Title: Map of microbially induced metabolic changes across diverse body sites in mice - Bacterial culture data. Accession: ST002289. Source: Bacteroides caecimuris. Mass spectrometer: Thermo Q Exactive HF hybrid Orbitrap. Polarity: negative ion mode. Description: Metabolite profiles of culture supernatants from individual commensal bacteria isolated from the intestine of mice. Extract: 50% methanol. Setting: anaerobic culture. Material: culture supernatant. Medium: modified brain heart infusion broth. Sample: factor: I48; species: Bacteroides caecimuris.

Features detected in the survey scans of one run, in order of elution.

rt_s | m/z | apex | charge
246 | 134.864 | 5.5e4 | -
246 | 330.938 | 4.0e4 | -
246 | 258.953 | 3.6e4 | -
246 | 134.865 | 3.1e4 | -
246 | 97.931 | 2.7e4 | -
246 | 153.868 | 2.4e4 | -
246 | 152.959 | 2.2e4 | -
246 | 242.990 | 2.0e4 | -
246 | 121.971 | 1.9e4 | -
246 | 137.891 | 1.8e4 | -
246 | 304.959 | 1.8e4 | -
246 | 199.977 | 1.7e4 | -
246 | 121.051 | 1.4e4 | -
247 | 200.019 | 1.3e5 | 1
247 | 132.867 | 1.0e5 | -
247 | 172.961 | 7.6e4 | -
247 | 155.951 | 7.1e4 | -
247 | 268.969 | 4.1e4 | -
247 | 333.998 | 4.0e4 | -
247 | 201.087 | 2.9e4 | -
247 | 118.924 | 2.9e4 | -
247 | 215.928 | 2.8e4 | -
247 | 132.900 | 2.6e4 | -
247 | 282.915 | 2.0e4 | -
247 | 170.938 | 1.7e4 | -
247 | 233.902 | 1.5e4 | -
247 | 320.982 | 1.4e4 | -
247 | 275.844 | 1.2e5 | -
247 | 277.841 | 1.1e5 | -
247 | 260.933 | 7.5e4 | -
247 | 226.829 | 6.8e4 | -
247 | 212.038 | 6.8e4 | -
247 | 301.936 | 6.2e4 | -
247 | 198.022 | 4.5e4 | -
247 | 279.838 | 3.8e4 | -
247 | 161.008 | 3.7e4 | -
247 | 226.799 | 3.4e4 | -
247 | 255.821 | 3.1e4 | -
247 | 228.797 | 2.6e4 | -
247 | 174.958 | 2.6e4 | -
247 | 198.964 | 2.2e4 | -
247 | 150.980 | 2.2e4 | -
247 | 351.706 | 1.9e4 | -
247 | 357.092 | 1.8e4 | -
247 | 259.815 | 1.3e4 | -
248 | 222.076 | 6.9e4 | 1
248 | 82.954 | 5.1e4 | -
248 | 400.108 | 4.9e4 | 1
248 | 470.212 | 2.7e4 | 1
248 | 222.001 | 2.6e4 | -
248 | 168.066 | 2.6e4 | -
248 | 380.712 | 2.3e4 | -
248 | 328.929 | 2.3e4 | -
248 | 289.742 | 2.1e4 | -
248 | 188.056 | 1.9e4 | -
248 | 390.178 | 1.8e4 | -
248 | 155.865 | 1.8e4 | -
248 | 309.173 | 1.8e4 | -
248 | 256.908 | 1.7e4 | -
248 | 212.055 | 1.6e4 | -
248 | 306.967 | 1.6e4 | -
248 | 439.218 | 1.3e4 | -
249 | 287.745 | 2.0e4 | -
249 | 293.048 | 1.4e4 | -
249 | 216.035 | 1.4e4 | -
250 | 82.954 | 1.1e5 | -
250 | 201.801 | 6.6e4 | -
250 | 197.092 | 3.3e4 | -
250 | 257.818 | 3.2e4 | -
250 | 293.178 | 3.1e4 | -
250 | 84.951 | 2.7e4 | -
250 | 127.003 | 2.2e4 | -
250 | 339.896 | 1.8e4 | -
250 | 305.916 | 1.3e4 | -
250 | 232.118 | 1.3e4 | -
250 | 115.026 | 3.8e4 | -
250 | 213.087 | 3.7e4 | -
250 | 299.113 | 2.6e4 | -
250 | 327.082 | 1.8e4 | -
250 | 303.919 | 1.8e4 | -
250 | 159.899 | 1.6e4 | -
250 | 341.893 | 1.5e4 | -
251 | 266.826 | 3.0e4 | -
251 | 298.850 | 2.9e4 | -
251 | 215.103 | 1.4e4 | -
252 | 158.900 | 8.3e4 | -
252 | 301.066 | 3.5e4 | -
252 | 321.856 | 1.9e4 | -
252 | 323.048 | 1.9e4 | -
252 | 300.847 | 1.4e4 | -
252 | 191.049 | 9.1e4 | -
252 | 148.043 | 7.4e4 | -
252 | 265.147 | 5.0e4 | 1
252 | 314.113 | 4.3e4 | -
252 | 328.186 | 3.9e4 | 1
252 | 365.118 | 3.9e4 | 1
252 | 412.171 | 3.2e4 | 1
252 | 206.048 | 2.7e4 | -
252 | 251.851 | 1.4e4 | -
253 | 222.810 | 4.0e4 | -
